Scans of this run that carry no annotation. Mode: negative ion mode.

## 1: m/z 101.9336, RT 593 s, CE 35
54.0770:61 71.0390:68 83.9308:100

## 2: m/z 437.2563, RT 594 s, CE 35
59.0136:44 60.0169:7 61.9881:100 78.9589:25 84.8682:6 96.9598:9 152.9954:56 194.9151:7 206.1634:7 212.8194:6 269.2492:23 277.1807:29 278.1841:48 279.1866:54 362.3401:6 391.2428:16 391.2851:65 437.2574:29

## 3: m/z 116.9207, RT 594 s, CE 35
71.0500:1 73.0292:4 89.0241:1 99.9255:100 100.9257:6

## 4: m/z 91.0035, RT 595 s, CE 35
55.0386:92 66.9128:92 66.9784:92 81.0056:100

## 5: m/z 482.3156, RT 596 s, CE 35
78.9587:19 79.9571:2 80.9631:2 96.9598:20 140.0115:7 152.9956:10 177.9029:3 196.0379:14 197.0414:6 198.0419:4 214.0483:3 255.2327:4 283.2641:63 284.2675:93 285.2705:100 374.2448:2 395.2198:2 482.3140:55

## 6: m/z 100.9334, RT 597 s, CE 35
79.9155:8 83.9305:37 100.9333:100

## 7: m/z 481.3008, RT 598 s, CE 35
78.9588:9 96.9598:7 140.0115:5 152.9956:2 196.0378:11 197.0414:3 214.0484:2 283.2643:53 284.2676:100

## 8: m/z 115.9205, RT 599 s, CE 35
81.1174:1 83.9308:2 90.1060:1 97.9311:2 99.9255:100 115.9204:77

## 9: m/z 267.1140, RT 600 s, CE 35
59.0136:61 62.9316:15 79.9572:50 96.9600:52 98.9556:100 98.9639:17 100.9333:74 130.9443:18 176.1165:55 177.1238:39 192.1117:24 194.0824:31 195.0857:50 205.1054:70 223.0876:16 223.1170:28 252.0904:43 264.1054:15

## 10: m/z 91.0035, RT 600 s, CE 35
57.4543:99 58.6979:92 66.8878:92 70.9381:100 75.0738:89 76.4921:92 79.8647:90 81.7016:87 83.7327:91

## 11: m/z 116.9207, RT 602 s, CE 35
73.0292:4 99.9255:100 100.9256:5

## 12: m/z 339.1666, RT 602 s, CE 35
121.0324:2 165.0043:4 170.0041:2 183.0119:42 184.0200:3 191.0564:5 197.0277:2 207.0513:4 233.1033:100 234.1047:1 251.1139:10 293.1608:18 339.1625:3

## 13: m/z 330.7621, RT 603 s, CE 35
78.9186:48 80.9166:100 163.0157:1 201.9086:1 330.7618:71

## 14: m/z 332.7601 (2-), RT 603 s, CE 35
50.1040:2 56.1769:2 57.4425:1 62.2684:2 76.5863:1 78.9588:5 80.9166:57 80.9744:37 96.9599:5 122.4847:1 139.9484:2 157.0150:2 173.5393:19 265.1468:8 287.2225:2 332.7599:100 445.4837:2 555.6475:2

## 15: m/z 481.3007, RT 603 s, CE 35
78.9587:10 96.9598:11 140.0115:5 152.9955:2 196.0378:11 197.0413:3 214.0484:3 283.2641:52 284.2675:100 285.2704:1

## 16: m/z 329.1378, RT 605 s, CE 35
75.0085:5 77.9988:2 78.9186:100 80.9166:55 96.9599:4 102.9332:6 118.0848:2 155.0769:2 309.3668:2

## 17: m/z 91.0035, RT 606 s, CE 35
57.6473:100 61.5125:85 80.2453:91 80.4846:79 82.5592:81

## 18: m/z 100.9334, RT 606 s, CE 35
53.4963:6 58.8050:7 63.0971:7 63.3853:7 65.7499:6 77.4409:6 83.9306:61 90.7353:6 100.9334:100

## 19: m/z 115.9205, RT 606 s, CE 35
83.9307:4 97.9311:2 99.9255:100 115.9205:79

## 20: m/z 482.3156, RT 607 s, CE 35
61.9882:2 78.9587:24 79.9571:6 96.9598:79 98.9557:3 140.0118:9 149.0606:5 152.9956:31 177.9032:10 196.0376:16 197.0411:7 198.0424:5 214.0485:2 255.2330:14 283.2641:76 284.2675:99 285.2704:100 395.2199:7

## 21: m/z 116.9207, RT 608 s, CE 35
71.0499:1 73.0291:3 99.9255:100 100.9256:5

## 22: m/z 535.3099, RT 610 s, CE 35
78.9588:1 79.9571:2 96.9598:9 96.9782:1 136.1684:1 202.0505:1 246.9559:1 307.2638:2 338.3138:2 345.2558:1 407.2793:6 458.0134:1 461.2672:1 475.0755:2 505.3006:2 535.3096:100

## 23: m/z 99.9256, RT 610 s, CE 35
52.2725:18 86.9437:17 87.5034:21 96.7422:17 99.9255:100

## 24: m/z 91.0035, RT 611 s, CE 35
60.0683:90 68.2079:100 74.2326:100 79.0734:93

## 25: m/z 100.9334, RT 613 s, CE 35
52.0759:7 83.9306:40 89.0359:9 100.9334:100

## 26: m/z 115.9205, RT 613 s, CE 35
83.9306:3 97.9310:2 99.9255:100 102.0846:1 115.9204:81

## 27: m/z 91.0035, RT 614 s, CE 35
50.0860:89 73.2429:100 74.6192:84

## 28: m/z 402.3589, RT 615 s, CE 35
61.9881:37 71.9713:35 96.9597:58 99.9256:47 100.9335:100 127.0161:35 151.9780:42 153.1388:36 311.0415:41 353.7119:42

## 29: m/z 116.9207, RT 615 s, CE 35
73.0292:3 89.0242:1 99.9255:100 100.9257:6

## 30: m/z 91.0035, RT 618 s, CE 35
59.3386:90 63.8281:97 79.1970:83 79.7644:94 83.0887:93 85.5831:100

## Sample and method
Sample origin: Homo sapiens
Acquired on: Thermo Fusion Tribrid Orbitrap
Preparation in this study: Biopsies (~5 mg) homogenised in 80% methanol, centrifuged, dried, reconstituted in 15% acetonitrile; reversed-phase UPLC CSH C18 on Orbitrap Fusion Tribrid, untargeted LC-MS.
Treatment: before FMT-AID
Clinical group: ulcerative colitis
Material: colon biopsy
Run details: sample source: Biopsy; chromatography: Reversed phase; ACQUITY UPLC CSH C18 (100 x 1 mm, 1.7 um)
Dataset: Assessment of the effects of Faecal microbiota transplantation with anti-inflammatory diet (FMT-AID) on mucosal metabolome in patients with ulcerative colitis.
